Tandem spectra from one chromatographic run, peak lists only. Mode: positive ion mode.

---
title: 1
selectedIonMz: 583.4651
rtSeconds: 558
mz_array: [105.9880, 133.0996, 166.1015, 189.9604, 236.1290, 237.1441, 268.9811, 301.1344, 329.9544, 385.6802, 393.9678, 455.9905, 475.9924, 496.0000, 527.2542, 558.0150, 559.0013, 581.3609]
intensity_array: [100, 96, 124, 107, 199, 98, 102, 124, 99, 107, 163, 176, 145, 99, 98, 999, 150, 111]

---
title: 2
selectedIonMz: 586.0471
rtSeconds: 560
mz_array: [100.0905, 136.1114, 145.1166, 217.1153, 228.9768, 245.1366, 274.9395, 310.9904, 316.9355, 377.1709, 393.9666, 396.9413, 413.9695, 455.9932, 475.9905, 558.0139, 559.0172, 586.0410]
intensity_array: [237, 102, 85, 93, 89, 90, 86, 84, 101, 97, 222, 88, 145, 116, 275, 999, 188, 220]

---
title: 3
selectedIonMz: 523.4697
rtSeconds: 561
mz_array: [82.0722, 93.0732, 95.0849, 109.1010, 111.1164, 123.1174, 125.1316, 138.1411, 158.0624, 163.9057, 209.1298, 226.2598, 239.2438, 261.1465, 273.2227, 521.2648, 521.3251, 523.4671]
intensity_array: [140, 122, 262, 292, 262, 271, 106, 122, 117, 109, 114, 122, 106, 106, 108, 109, 143, 999]

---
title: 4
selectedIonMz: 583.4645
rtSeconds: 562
mz_array: [100.0113, 100.0888, 141.0863, 208.1365, 236.1271, 254.1328, 258.1422, 280.1227, 284.2797, 327.2304, 393.9641, 413.9759, 475.9918, 515.3593, 548.1793, 558.0146, 558.0930, 581.3519]
intensity_array: [113, 105, 91, 101, 242, 280, 93, 108, 91, 130, 163, 246, 306, 104, 100, 999, 102, 112]

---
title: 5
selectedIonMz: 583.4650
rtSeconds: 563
mz_array: [86.0965, 99.9974, 148.0816, 234.1154, 236.1317, 238.1069, 268.9192, 289.9416, 311.9572, 393.9673, 407.2646, 411.2818, 413.9732, 455.9844, 475.9911, 558.0151, 559.0152, 580.3656]
intensity_array: [137, 164, 143, 244, 230, 168, 270, 141, 199, 276, 143, 178, 170, 255, 311, 999, 174, 143]

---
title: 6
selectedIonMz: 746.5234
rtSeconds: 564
mz_array: [87.0453, 99.0807, 117.0904, 157.1181, 175.1308, 186.1238, 233.1741, 313.2018, 329.1932, 389.2491, 447.2905, 448.2903, 505.3325, 563.3699, 603.5331, 621.4199, 679.4565, 737.4957]
intensity_array: [267, 469, 939, 239, 999, 388, 316, 439, 230, 989, 943, 257, 639, 500, 820, 474, 420, 417]

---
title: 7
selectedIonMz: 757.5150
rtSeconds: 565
mz_array: [117.0896, 175.1315, 176.9904, 186.1146, 195.0021, 233.1746, 366.1928, 390.2474, 430.2928, 447.2881, 506.3537, 523.4743, 563.3766, 621.4076, 622.4306, 649.4812, 755.4596, 757.5152]
intensity_array: [104, 78, 52, 52, 145, 58, 56, 77, 54, 121, 68, 79, 54, 66, 62, 60, 66, 999]

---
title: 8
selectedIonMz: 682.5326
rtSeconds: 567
mz_array: [223.1432, 251.1348, 269.1477, 293.2117, 311.1595, 353.2035, 363.2632, 381.2737, 413.2650, 423.2847, 465.3296, 466.3334, 525.3495, 538.4850, 553.4161, 577.4529, 578.4595, 637.4781]
intensity_array: [323, 211, 701, 249, 243, 596, 477, 368, 311, 332, 727, 313, 361, 378, 325, 999, 514, 688]

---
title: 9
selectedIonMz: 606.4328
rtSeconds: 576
mz_array: [189.1257, 190.1231, 217.1217, 234.1450, 235.1335, 258.1476, 259.1534, 276.1580, 277.1587, 304.1575, 322.1622, 336.1770, 337.1793, 364.1749, 434.2847, 435.2899, 603.4643, 606.4293]
intensity_array: [197, 170, 417, 207, 448, 618, 209, 999, 435, 202, 790, 615, 156, 188, 930, 175, 152, 602]

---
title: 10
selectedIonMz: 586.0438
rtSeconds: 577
mz_array: [107.0528, 126.0031, 141.0958, 151.0963, 184.0594, 233.0009, 337.2592, 351.9539, 393.9768, 413.9773, 455.9846, 475.9933, 496.0015, 558.0131, 559.0153, 560.0502, 583.3865, 586.0436]
intensity_array: [71, 111, 73, 75, 73, 76, 71, 109, 115, 142, 155, 194, 123, 999, 101, 84, 99, 328]

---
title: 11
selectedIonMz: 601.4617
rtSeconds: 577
mz_array: [89.0608, 117.0984, 145.0736, 149.0823, 156.1838, 215.1254, 230.1153, 233.1071, 321.2376, 322.1696, 332.2586, 350.2830, 455.9914, 512.1202, 558.0136, 598.2902, 599.7302, 601.4624]
intensity_array: [16, 15, 18, 14, 14, 16, 14, 15, 23, 13, 13, 14, 14, 17, 32, 14, 14, 999]

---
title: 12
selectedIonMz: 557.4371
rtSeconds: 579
mz_array: [116.0682, 132.1040, 181.0541, 188.0667, 207.2026, 227.0978, 235.1082, 259.1653, 269.1637, 337.0839, 361.1544, 427.1698, 430.2401, 443.3380, 504.9034, 530.9715, 554.8687, 557.4365]
intensity_array: [7, 8, 7, 7, 6, 8, 7, 7, 7, 7, 8, 11, 7, 7, 7, 7, 7, 999]

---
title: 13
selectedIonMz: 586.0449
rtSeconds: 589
mz_array: [101.9890, 172.0512, 177.0868, 177.1300, 193.1170, 193.1656, 194.1265, 249.1427, 309.2025, 391.9644, 393.9751, 411.9827, 441.3169, 475.9875, 494.0008, 558.0140, 559.0196, 586.0429]
intensity_array: [110, 101, 606, 102, 278, 100, 105, 116, 165, 116, 134, 175, 147, 199, 121, 999, 124, 397]

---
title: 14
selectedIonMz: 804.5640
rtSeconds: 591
mz_array: [108.0831, 115.0756, 117.0903, 157.1205, 175.1310, 233.1736, 389.2499, 447.2919, 505.3347, 545.3603, 563.3696, 621.4139, 622.4200, 677.4459, 679.4562, 680.4536, 737.5032, 802.5415]
intensity_array: [491, 290, 846, 541, 999, 406, 654, 552, 700, 283, 380, 529, 288, 368, 453, 264, 357, 300]

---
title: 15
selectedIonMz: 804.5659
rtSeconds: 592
mz_array: [87.0428, 108.0869, 115.0745, 117.0915, 157.1035, 175.1339, 186.1220, 291.2183, 331.2059, 349.2521, 389.2522, 447.2903, 505.3328, 563.3750, 621.4169, 622.4193, 679.4570, 737.4967]
intensity_array: [239, 314, 311, 647, 373, 469, 291, 281, 247, 254, 515, 999, 722, 522, 610, 257, 423, 391]

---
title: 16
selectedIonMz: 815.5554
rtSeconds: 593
mz_array: [99.0800, 117.0900, 118.0957, 175.1303, 233.1680, 273.1954, 331.1985, 389.2464, 447.2917, 505.3365, 506.3356, 563.3750, 621.4166, 679.4601, 737.4998, 795.5393, 796.5308, 815.5571]
intensity_array: [81, 109, 47, 85, 86, 55, 42, 67, 67, 75, 53, 87, 67, 72, 58, 44, 49, 999]

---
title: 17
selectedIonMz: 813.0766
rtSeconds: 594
mz_array: [95.0841, 108.0845, 117.0902, 175.1328, 186.1215, 273.1870, 313.1953, 362.1614, 363.1609, 389.2524, 447.2890, 505.3310, 563.3709, 621.4097, 680.4621, 719.4815, 737.4924, 738.4958]
intensity_array: [255, 293, 999, 632, 352, 348, 437, 736, 433, 507, 329, 490, 325, 539, 276, 382, 274, 271]

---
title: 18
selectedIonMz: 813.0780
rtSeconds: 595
mz_array: [117.0901, 157.1013, 175.1298, 186.1264, 233.1745, 305.1433, 331.2119, 362.1550, 389.2451, 447.2907, 448.2985, 467.3122, 523.4768, 563.3696, 564.3840, 621.4193, 679.4608, 795.5432]
intensity_array: [828, 614, 837, 684, 999, 513, 419, 779, 571, 406, 406, 507, 474, 409, 437, 565, 538, 632]

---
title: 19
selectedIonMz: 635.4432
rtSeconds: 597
mz_array: [267.0889, 287.9583, 298.0599, 301.1391, 347.2760, 348.1433, 353.2542, 393.1802, 409.1790, 503.2879, 521.3052, 522.3168, 523.3227, 587.4969, 603.6794, 632.8878, 633.4308, 635.4417]
intensity_array: [129, 104, 123, 117, 116, 114, 117, 162, 180, 111, 374, 179, 362, 106, 119, 106, 836, 999]

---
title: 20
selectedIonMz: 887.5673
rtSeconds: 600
mz_array: [176.9903, 186.1145, 194.0976, 195.0040, 239.9145, 369.2615, 370.2672, 387.2683, 453.0968, 523.4697, 524.4697, 545.4626, 554.4006, 717.4654, 718.4753, 739.4500, 740.4394, 887.5665]
intensity_array: [28, 26, 26, 226, 31, 28, 47, 32, 30, 139, 67, 37, 26, 86, 41, 103, 28, 999]

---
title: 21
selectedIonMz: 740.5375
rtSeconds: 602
mz_array: [83.0892, 109.1005, 115.0740, 151.1468, 180.1912, 181.0808, 198.9722, 243.2252, 244.1542, 279.2153, 299.2561, 505.3368, 523.4689, 524.4744, 525.4751, 525.8586, 527.3456, 565.5078]
intensity_array: [118, 58, 113, 62, 55, 50, 188, 52, 64, 51, 117, 55, 999, 389, 55, 58, 55, 81]

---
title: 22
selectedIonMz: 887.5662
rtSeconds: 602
mz_array: [83.0838, 137.1058, 152.1584, 186.1254, 195.0022, 233.1252, 316.9131, 375.1008, 390.2611, 472.1638, 523.4690, 524.4798, 545.4512, 562.4893, 717.4614, 718.4734, 828.5884, 887.5667]
intensity_array: [78, 74, 81, 75, 523, 80, 79, 81, 81, 75, 299, 117, 87, 74, 333, 307, 105, 999]

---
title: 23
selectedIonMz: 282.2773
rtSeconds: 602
mz_array: [97.0655, 119.0921, 121.0994, 133.0996, 135.0972, 149.0211, 152.0604, 161.0929, 171.0763, 173.0964, 181.0969, 185.0943, 208.0934, 210.8870, 215.1399, 225.1232, 240.2626, 251.9333]
intensity_array: [810, 438, 450, 834, 444, 999, 554, 524, 450, 487, 438, 913, 450, 566, 438, 633, 633, 517]

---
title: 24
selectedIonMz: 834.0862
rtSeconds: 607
mz_array: [99.0827, 117.0907, 157.1209, 175.1329, 177.1153, 186.1225, 233.1718, 389.2474, 447.2926, 503.3167, 505.3377, 563.3745, 564.3740, 621.4189, 679.4570, 680.4678, 737.4974, 738.5063]
intensity_array: [301, 902, 413, 629, 385, 363, 559, 696, 999, 443, 732, 657, 344, 558, 408, 348, 788, 393]

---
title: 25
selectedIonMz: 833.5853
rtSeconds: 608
mz_array: [115.0740, 117.0911, 157.1015, 175.1336, 177.1154, 233.1737, 255.1546, 291.2150, 331.2107, 389.2487, 447.2891, 448.3003, 505.3298, 563.3770, 564.3892, 621.4163, 679.4554, 795.5443]
intensity_array: [315, 999, 235, 538, 271, 235, 281, 246, 429, 630, 960, 233, 439, 354, 293, 600, 387, 314]

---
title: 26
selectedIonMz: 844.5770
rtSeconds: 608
mz_array: [117.0916, 157.1197, 175.1317, 185.1158, 186.1244, 233.1730, 389.2517, 447.2913, 505.3319, 506.3392, 563.3745, 621.4167, 622.4160, 680.4603, 737.4926, 738.5068, 795.5375, 844.5756]
intensity_array: [77, 54, 78, 33, 51, 36, 52, 91, 80, 54, 77, 59, 32, 46, 56, 41, 38, 999]

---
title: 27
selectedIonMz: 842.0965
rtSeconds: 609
mz_array: [101.0972, 117.0909, 157.1055, 157.1230, 175.1321, 186.1238, 233.1801, 268.8860, 389.2458, 447.2939, 505.3305, 506.3452, 563.3727, 621.4184, 737.4974, 738.5078, 791.3499, 795.5541]
intensity_array: [386, 999, 416, 281, 455, 550, 697, 283, 369, 527, 777, 334, 484, 441, 256, 285, 336, 297]

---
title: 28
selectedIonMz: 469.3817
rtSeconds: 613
mz_array: [123.1148, 147.1134, 156.1342, 177.1386, 180.1433, 198.1760, 234.1310, 243.8842, 245.1648, 262.1114, 287.2034, 289.1775, 369.1502, 426.3363, 466.5292, 467.3306, 467.5340, 469.3833]
intensity_array: [83, 74, 82, 97, 79, 74, 78, 78, 79, 95, 91, 84, 82, 77, 104, 77, 92, 999]

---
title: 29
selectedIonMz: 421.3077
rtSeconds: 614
mz_array: [106.9809, 111.0820, 121.0294, 149.0263, 157.0521, 180.9912, 189.1643, 253.1182, 256.1790, 309.1852, 309.2321, 310.1879, 337.3215, 352.2503, 365.2450, 366.2513, 413.1467, 421.3079]
intensity_array: [23, 23, 28, 31, 26, 41, 23, 57, 23, 105, 23, 37, 23, 26, 346, 144, 29, 999]

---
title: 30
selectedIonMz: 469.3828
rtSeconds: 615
mz_array: [115.9013, 151.1134, 153.9439, 162.9733, 166.1017, 205.1963, 207.2258, 209.0525, 210.0798, 266.0944, 270.1825, 299.1662, 301.1395, 305.1644, 379.2086, 424.2543, 466.5323, 469.3841]
intensity_array: [73, 76, 72, 77, 125, 99, 79, 77, 77, 87, 73, 92, 73, 80, 81, 81, 140, 999]

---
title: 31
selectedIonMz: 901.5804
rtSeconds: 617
mz_array: [95.0861, 97.0303, 99.0477, 101.0618, 123.1170, 243.2215, 313.2664, 323.2125, 337.7524, 387.2702, 388.2790, 467.3092, 523.4693, 716.2069, 739.4368, 739.5299, 800.6406, 901.5809]
intensity_array: [16, 18, 15, 25, 15, 19, 19, 17, 16, 25, 20, 17, 35, 15, 16, 15, 20, 999]

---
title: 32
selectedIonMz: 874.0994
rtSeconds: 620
mz_array: [87.0509, 115.0744, 117.0918, 157.1060, 175.1325, 186.1236, 215.1402, 339.1104, 340.1288, 389.2556, 505.3342, 563.3743, 621.4211, 622.4144, 680.4526, 795.5452, 872.5934, 874.0981]
intensity_array: [52, 44, 89, 62, 70, 51, 61, 50, 44, 42, 100, 66, 121, 59, 45, 66, 146, 999]

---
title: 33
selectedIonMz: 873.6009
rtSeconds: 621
mz_array: [117.0897, 157.1039, 175.1327, 186.1257, 233.1751, 244.1713, 313.1967, 369.2592, 487.3324, 505.3344, 563.3774, 564.3660, 621.4129, 680.4593, 737.5016, 795.5331, 853.5865, 873.5995]
intensity_array: [131, 45, 70, 48, 45, 51, 53, 49, 53, 87, 81, 48, 86, 60, 63, 49, 71, 999]

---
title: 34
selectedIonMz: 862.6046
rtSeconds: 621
mz_array: [108.0895, 115.0759, 117.0903, 157.1194, 175.1338, 186.1236, 233.1754, 313.2751, 369.2594, 389.2502, 447.2871, 505.3387, 563.3726, 619.4061, 621.4144, 677.4308, 679.4548, 795.5362]
intensity_array: [252, 427, 999, 550, 774, 312, 758, 296, 386, 318, 443, 473, 639, 265, 566, 235, 361, 473]

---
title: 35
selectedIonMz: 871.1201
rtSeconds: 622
mz_array: [117.0911, 157.1036, 157.1221, 175.1309, 186.1220, 215.1422, 233.1738, 244.1608, 389.2477, 447.2917, 505.3309, 563.3728, 621.4193, 622.4283, 679.4531, 737.4985, 795.5356, 853.5879]
intensity_array: [581, 919, 462, 525, 691, 574, 771, 373, 950, 369, 999, 406, 956, 453, 560, 529, 379, 441]

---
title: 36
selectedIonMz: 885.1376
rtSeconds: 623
mz_array: [117.0897, 175.1354, 195.0025, 206.1372, 244.1662, 389.2531, 447.2922, 487.3137, 505.1722, 505.3274, 523.4749, 524.4694, 621.4084, 679.4667, 717.4663, 718.4691, 796.5634, 885.1262]
intensity_array: [230, 153, 999, 133, 114, 166, 116, 129, 127, 199, 282, 114, 153, 197, 280, 136, 123, 134]

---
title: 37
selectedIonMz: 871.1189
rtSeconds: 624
mz_array: [99.0825, 117.0906, 157.1041, 157.1215, 175.1335, 186.1254, 197.1143, 233.1753, 244.1645, 389.2490, 447.2934, 505.3328, 563.3767, 621.4157, 679.4615, 737.4994, 795.5446, 853.5754]
intensity_array: [339, 672, 717, 786, 594, 603, 544, 847, 539, 506, 978, 999, 546, 531, 466, 885, 411, 381]

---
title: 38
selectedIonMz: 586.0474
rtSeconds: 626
mz_array: [124.0939, 151.1526, 157.1145, 294.2426, 351.2538, 393.2123, 393.9729, 438.2856, 447.3081, 467.8166, 475.9937, 479.9450, 505.3346, 526.3882, 558.0159, 559.0244, 560.0113, 586.0469]
intensity_array: [164, 162, 305, 162, 218, 185, 251, 239, 162, 244, 410, 197, 260, 176, 999, 293, 211, 518]

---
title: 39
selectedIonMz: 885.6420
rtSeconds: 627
mz_array: [115.0768, 117.0913, 175.1319, 195.0045, 233.1728, 235.1727, 389.2521, 447.2870, 503.3321, 505.3336, 523.4629, 524.4741, 679.4614, 717.4566, 718.4550, 737.4950, 739.4549, 883.5787]
intensity_array: [212, 240, 133, 999, 266, 196, 155, 143, 146, 222, 220, 130, 146, 341, 194, 197, 158, 145]

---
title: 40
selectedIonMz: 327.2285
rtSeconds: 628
mz_array: [98.9904, 119.0880, 121.1051, 142.1250, 144.0939, 145.1097, 149.0327, 150.0209, 158.9887, 209.1274, 219.1355, 225.8837, 239.1887, 241.0895, 265.1778, 285.2264, 325.2151, 327.2284]
intensity_array: [130, 148, 134, 106, 103, 124, 124, 101, 101, 100, 115, 117, 105, 108, 113, 101, 146, 999]

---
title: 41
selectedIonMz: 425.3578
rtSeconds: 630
mz_array: [97.0637, 97.1009, 109.0634, 124.0899, 137.1339, 159.0162, 167.1050, 177.0541, 189.0292, 195.0712, 213.9698, 226.2153, 312.3103, 365.1968, 365.2500, 420.0968, 423.2929, 425.3585]
intensity_array: [148, 117, 144, 290, 134, 131, 146, 115, 165, 165, 153, 138, 127, 157, 117, 119, 121, 999]

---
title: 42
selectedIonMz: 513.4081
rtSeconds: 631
mz_array: [122.1112, 123.1171, 158.9636, 176.0663, 180.1835, 198.1229, 215.9953, 230.1095, 246.8454, 262.8587, 275.1024, 297.2064, 344.2531, 437.3531, 443.1462, 509.4792, 511.4344, 513.4116]
intensity_array: [108, 81, 83, 84, 80, 92, 72, 84, 84, 87, 75, 87, 76, 75, 87, 73, 117, 999]

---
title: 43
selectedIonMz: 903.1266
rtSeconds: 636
mz_array: [115.0765, 117.0886, 176.1288, 186.1246, 389.2442, 447.2869, 505.3347, 563.3801, 621.4147, 622.4117, 679.4581, 737.4876, 738.5015, 739.5073, 795.5364, 796.5631, 901.6120, 903.1190]
intensity_array: [57, 100, 60, 98, 105, 102, 112, 68, 58, 54, 72, 149, 64, 67, 63, 82, 134, 999]

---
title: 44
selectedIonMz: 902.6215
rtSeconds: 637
mz_array: [177.1187, 186.1220, 206.1387, 215.1621, 233.1735, 244.1661, 273.1866, 389.2520, 447.2913, 448.2953, 505.3279, 563.3741, 621.4166, 680.4603, 737.4991, 795.5467, 796.5571, 902.6182]
intensity_array: [72, 74, 79, 86, 86, 84, 85, 134, 89, 82, 146, 119, 105, 75, 115, 123, 84, 999]

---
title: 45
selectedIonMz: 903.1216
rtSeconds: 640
mz_array: [117.0931, 157.1051, 233.1754, 244.1648, 389.2511, 447.2908, 505.3363, 506.3349, 563.3730, 564.3791, 621.4210, 679.4628, 737.4924, 738.5032, 795.5368, 853.5817, 901.6205, 903.1230]
intensity_array: [67, 60, 75, 48, 80, 54, 92, 53, 66, 52, 58, 82, 60, 51, 93, 59, 81, 999]

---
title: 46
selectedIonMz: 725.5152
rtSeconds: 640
mz_array: [81.0349, 119.0881, 131.1078, 141.0536, 151.1528, 164.0079, 206.1402, 236.2226, 265.1326, 299.2597, 308.1549, 338.3450, 351.2666, 475.4228, 483.2915, 484.2946, 610.4444, 725.5148]
intensity_array: [42, 60, 51, 42, 46, 49, 49, 48, 45, 58, 45, 58, 44, 44, 224, 60, 45, 999]

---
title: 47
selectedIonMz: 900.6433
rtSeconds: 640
mz_array: [115.0721, 117.0907, 157.1214, 175.1316, 186.1251, 233.1745, 244.1675, 291.2179, 389.2495, 425.3138, 447.2896, 448.2935, 505.3338, 563.3784, 621.4185, 679.4562, 737.5009, 853.5779]
intensity_array: [298, 507, 405, 628, 766, 403, 396, 267, 630, 276, 999, 416, 648, 652, 379, 509, 509, 302]

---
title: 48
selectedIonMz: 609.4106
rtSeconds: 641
mz_array: [95.0882, 99.0819, 175.1340, 255.1560, 282.2770, 299.3076, 371.2267, 387.2365, 389.2557, 410.2685, 438.7837, 447.2944, 496.8219, 505.3292, 563.3802, 583.8978, 607.6815, 609.4094]
intensity_array: [169, 181, 171, 161, 145, 201, 142, 175, 266, 150, 205, 350, 205, 181, 163, 153, 147, 999]

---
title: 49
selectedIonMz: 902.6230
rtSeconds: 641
mz_array: [99.0830, 117.0911, 157.1049, 175.1338, 186.1248, 206.1418, 233.1766, 331.2131, 389.2498, 447.2924, 505.3387, 506.3368, 563.3705, 621.4139, 679.4559, 737.5029, 853.5829, 902.6198]
intensity_array: [39, 67, 65, 114, 57, 38, 39, 54, 65, 66, 75, 44, 88, 121, 86, 69, 43, 999]

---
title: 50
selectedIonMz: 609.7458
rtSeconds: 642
mz_array: [117.0901, 157.0972, 186.1194, 289.1275, 299.3028, 310.3069, 313.1939, 380.2433, 389.2587, 400.2615, 409.7632, 438.2833, 447.2912, 467.8055, 525.3359, 554.8983, 575.4581, 609.7457]
intensity_array: [114, 115, 172, 112, 114, 134, 192, 294, 140, 124, 120, 211, 221, 202, 119, 120, 129, 999]

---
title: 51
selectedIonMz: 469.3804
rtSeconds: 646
mz_array: [95.0862, 104.9676, 145.0883, 149.0972, 158.0878, 189.0032, 191.9441, 217.0368, 220.8604, 249.0648, 273.1135, 287.1768, 301.1273, 302.8325, 338.1695, 466.5219, 467.5305, 469.3854]
intensity_array: [75, 80, 81, 73, 85, 75, 73, 75, 74, 75, 79, 103, 121, 86, 70, 101, 74, 999]

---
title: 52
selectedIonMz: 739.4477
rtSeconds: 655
mz_array: [109.1043, 113.1383, 123.1149, 194.7688, 198.9736, 216.9886, 267.2209, 267.2599, 299.2604, 402.2617, 429.2438, 475.2503, 497.2155, 523.4702, 524.4716, 563.5077, 564.5045, 739.4456]
intensity_array: [134, 156, 114, 142, 832, 132, 116, 114, 366, 134, 121, 112, 123, 999, 294, 164, 114, 922]

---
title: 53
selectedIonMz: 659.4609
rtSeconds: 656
mz_array: [112.1237, 135.1141, 176.0637, 217.0309, 252.0601, 315.1871, 327.2384, 329.9660, 377.1911, 419.2505, 420.2495, 537.5041, 551.3191, 554.3784, 559.4625, 615.3799, 619.3408, 659.4607]
intensity_array: [58, 61, 43, 55, 45, 42, 45, 43, 47, 48, 61, 45, 49, 46, 48, 45, 65, 999]

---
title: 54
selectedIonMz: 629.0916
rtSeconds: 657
mz_array: [95.0920, 173.0149, 331.2139, 350.2241, 380.2382, 389.2515, 390.2562, 409.2736, 438.3034, 447.2891, 487.3197, 496.3327, 505.3343, 563.3652, 574.3813, 603.4218, 621.4173, 629.0937]
intensity_array: [97, 97, 122, 102, 127, 230, 115, 135, 115, 181, 150, 136, 131, 176, 118, 100, 133, 999]

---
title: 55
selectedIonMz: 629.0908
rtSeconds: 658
mz_array: [175.1374, 327.2266, 342.7245, 380.2392, 409.2682, 429.2850, 438.2837, 447.2944, 458.8022, 505.3313, 506.3317, 525.8526, 554.3718, 563.3710, 621.4175, 622.4052, 627.4553, 629.0954]
intensity_array: [156, 139, 125, 148, 148, 192, 223, 243, 135, 198, 125, 154, 151, 127, 195, 146, 119, 999]

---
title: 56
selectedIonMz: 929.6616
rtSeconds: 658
mz_array: [175.1346, 177.1155, 186.1230, 215.1487, 371.2418, 389.2474, 447.2926, 505.3344, 563.3775, 564.3680, 621.4202, 679.4569, 737.4955, 738.5094, 795.5399, 796.5474, 853.5834, 912.6262]
intensity_array: [539, 524, 529, 485, 406, 453, 674, 999, 583, 433, 637, 879, 608, 546, 556, 627, 768, 463]

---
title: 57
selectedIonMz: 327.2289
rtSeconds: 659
mz_array: [114.9533, 115.9640, 126.9673, 174.8674, 192.8694, 194.8733, 210.8834, 214.8782, 215.8906, 220.8668, 222.8636, 228.8968, 230.8605, 230.8828, 233.9019, 245.8797, 325.2161, 327.2306]
intensity_array: [142, 301, 163, 132, 221, 144, 320, 133, 409, 214, 245, 175, 150, 231, 263, 188, 154, 999]

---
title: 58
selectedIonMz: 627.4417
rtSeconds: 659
mz_array: [175.1351, 176.1377, 186.1222, 351.2197, 389.2531, 409.2639, 438.2874, 447.2916, 467.3077, 467.8048, 496.3362, 496.8264, 505.3370, 563.3657, 621.4241, 624.0393, 624.3680, 625.0440]
intensity_array: [486, 462, 458, 514, 546, 952, 850, 999, 556, 649, 817, 593, 826, 560, 458, 854, 705, 471]

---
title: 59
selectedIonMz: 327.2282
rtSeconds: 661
mz_array: [115.9632, 192.8750, 210.8807, 212.8997, 215.8901, 217.8847, 220.8641, 233.8573, 233.8979, 235.8975, 238.8812, 240.8784, 245.8757, 246.0374, 251.9112, 252.8971, 325.2151, 327.2292]
intensity_array: [194, 186, 131, 118, 263, 121, 183, 106, 206, 129, 119, 178, 128, 106, 154, 140, 211, 999]

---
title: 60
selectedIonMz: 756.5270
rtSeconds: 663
mz_array: [109.1008, 113.1299, 175.1328, 195.0030, 195.0452, 196.0113, 231.1964, 313.6925, 380.2547, 380.7535, 389.2415, 474.1537, 563.4930, 585.4498, 585.4965, 641.9270, 754.5474, 756.5261]
intensity_array: [76, 88, 101, 999, 72, 86, 89, 71, 77, 74, 114, 92, 185, 71, 91, 105, 79, 919]

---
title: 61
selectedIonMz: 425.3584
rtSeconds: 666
mz_array: [117.9584, 139.9956, 153.0172, 158.9937, 173.0113, 174.9900, 176.9915, 185.0122, 189.0096, 191.0018, 195.0724, 199.0255, 201.0409, 225.0988, 343.1846, 343.2151, 345.1870, 425.3633]
intensity_array: [175, 210, 161, 169, 139, 311, 163, 164, 272, 171, 221, 193, 186, 149, 222, 241, 183, 999]

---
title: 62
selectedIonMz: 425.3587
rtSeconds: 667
mz_array: [118.9681, 131.0019, 145.0016, 158.9922, 170.9963, 174.9889, 176.9844, 177.0199, 181.0549, 187.0289, 189.0093, 191.0023, 199.0284, 201.0171, 215.0443, 243.0596, 341.1936, 425.3606]
intensity_array: [182, 207, 133, 153, 242, 381, 140, 167, 182, 139, 195, 171, 176, 140, 142, 131, 272, 999]

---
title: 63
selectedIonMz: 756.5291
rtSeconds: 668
mz_array: [99.0438, 117.0922, 157.1271, 173.1588, 195.0032, 195.0390, 203.0893, 235.1240, 244.1548, 424.1607, 524.4569, 546.1907, 563.5028, 564.5076, 585.4873, 623.4735, 723.6919, 756.5286]
intensity_array: [66, 105, 84, 102, 999, 63, 64, 67, 79, 63, 67, 64, 297, 150, 109, 70, 88, 462]

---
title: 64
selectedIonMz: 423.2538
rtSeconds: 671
mz_array: [126.9803, 139.9989, 152.9789, 156.9830, 169.0301, 173.0109, 174.9910, 181.0529, 184.9861, 185.0125, 187.0071, 187.0273, 189.0042, 199.0004, 200.9944, 256.0966, 359.2148, 421.2375]
intensity_array: [241, 334, 252, 309, 271, 602, 427, 293, 610, 550, 372, 298, 999, 465, 246, 298, 279, 235]

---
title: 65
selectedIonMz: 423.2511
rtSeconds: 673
mz_array: [116.9705, 126.9815, 127.0049, 142.9997, 158.9958, 160.9839, 167.0326, 169.0326, 170.9948, 173.0094, 174.9894, 183.0516, 184.9888, 185.0084, 187.0280, 189.0051, 199.0288, 203.0163]
intensity_array: [241, 250, 226, 222, 220, 226, 261, 263, 549, 527, 307, 261, 582, 213, 327, 999, 292, 384]

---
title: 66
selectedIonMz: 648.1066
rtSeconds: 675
mz_array: [99.0774, 175.1354, 313.1966, 331.2098, 365.1477, 380.2414, 389.2482, 409.7676, 438.2876, 447.2833, 467.3114, 496.3305, 563.3771, 603.4239, 621.4149, 645.4887, 646.4969, 648.1036]
intensity_array: [157, 157, 183, 188, 186, 183, 234, 223, 177, 281, 228, 177, 163, 175, 243, 340, 170, 999]

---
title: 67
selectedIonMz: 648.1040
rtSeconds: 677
mz_array: [186.1203, 233.1788, 331.2160, 351.2126, 380.2397, 409.2697, 438.2898, 438.7857, 447.2873, 467.8038, 496.8260, 505.3340, 525.3395, 564.3860, 622.4224, 645.4863, 645.5743, 648.1041]
intensity_array: [133, 150, 170, 138, 134, 156, 156, 127, 221, 178, 149, 378, 217, 126, 139, 191, 132, 999]

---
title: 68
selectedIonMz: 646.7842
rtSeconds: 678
mz_array: [117.0910, 233.1712, 327.2196, 331.2083, 342.2086, 372.2314, 380.2425, 389.2526, 409.7742, 429.2825, 447.2923, 448.2953, 467.3102, 496.3358, 505.3344, 525.3458, 553.3632, 563.3721]
intensity_array: [461, 293, 236, 272, 307, 230, 313, 570, 234, 284, 999, 296, 242, 299, 402, 420, 284, 591]

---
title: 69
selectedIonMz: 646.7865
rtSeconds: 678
mz_array: [90.9816, 117.0915, 331.2059, 380.2470, 389.2511, 390.2492, 409.2588, 438.2864, 438.7859, 447.2940, 448.3012, 468.8078, 505.3239, 525.3427, 525.8485, 545.3788, 563.3741, 621.4153]
intensity_array: [369, 448, 365, 599, 472, 482, 396, 751, 424, 637, 455, 420, 379, 785, 458, 393, 651, 999]

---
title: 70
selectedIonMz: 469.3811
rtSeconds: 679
mz_array: [134.9846, 159.0304, 161.0303, 167.1435, 170.9918, 178.9981, 184.9832, 189.0049, 199.0282, 215.0149, 241.0678, 301.2166, 335.2330, 339.1769, 377.1252, 466.5277, 467.5436, 469.3838]
intensity_array: [132, 115, 124, 133, 121, 121, 139, 234, 155, 121, 141, 128, 126, 213, 119, 123, 117, 999]

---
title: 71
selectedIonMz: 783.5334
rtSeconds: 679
mz_array: [115.0790, 117.0887, 175.1298, 186.1198, 195.0034, 214.1559, 351.2297, 389.2497, 409.2640, 438.2892, 438.7864, 496.3249, 525.3511, 545.3544, 612.3901, 648.1261, 737.5153, 783.5289]
intensity_array: [215, 217, 334, 255, 999, 210, 283, 259, 538, 608, 247, 334, 215, 215, 283, 221, 240, 995]

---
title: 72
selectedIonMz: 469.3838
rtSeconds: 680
mz_array: [140.0721, 157.0647, 166.0890, 167.0368, 172.9861, 185.0084, 185.0507, 197.0668, 203.0211, 213.0450, 231.0423, 315.1905, 325.1274, 328.1198, 403.0243, 413.2965, 467.2392, 469.3850]
intensity_array: [121, 148, 97, 103, 103, 103, 97, 101, 143, 101, 97, 113, 98, 103, 113, 100, 98, 999]

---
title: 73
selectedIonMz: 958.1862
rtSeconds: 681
mz_array: [117.0914, 157.1208, 175.1328, 177.1173, 186.1247, 233.1719, 244.1688, 255.1537, 447.3015, 505.3366, 563.3744, 621.4186, 679.4583, 737.4997, 795.5435, 853.5854, 911.6318, 958.1812]
intensity_array: [989, 540, 587, 628, 604, 739, 462, 503, 999, 557, 462, 938, 533, 925, 503, 601, 621, 506]

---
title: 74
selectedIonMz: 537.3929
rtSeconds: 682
mz_array: [175.0129, 191.9027, 192.9974, 199.0951, 201.9775, 220.1135, 229.0736, 241.0340, 256.2525, 258.8747, 273.1904, 332.0345, 401.9796, 426.7940, 453.7919, 476.4115, 535.3256, 537.3923]
intensity_array: [40, 40, 39, 35, 41, 47, 34, 35, 37, 37, 41, 38, 41, 49, 45, 37, 123, 999]

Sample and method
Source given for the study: environmental samples
Mass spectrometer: maXis
Preparation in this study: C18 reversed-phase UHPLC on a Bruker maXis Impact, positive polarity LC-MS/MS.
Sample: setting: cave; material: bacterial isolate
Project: Cave Bacteria Metabolic Profiling
Tags: Cave Bacteria
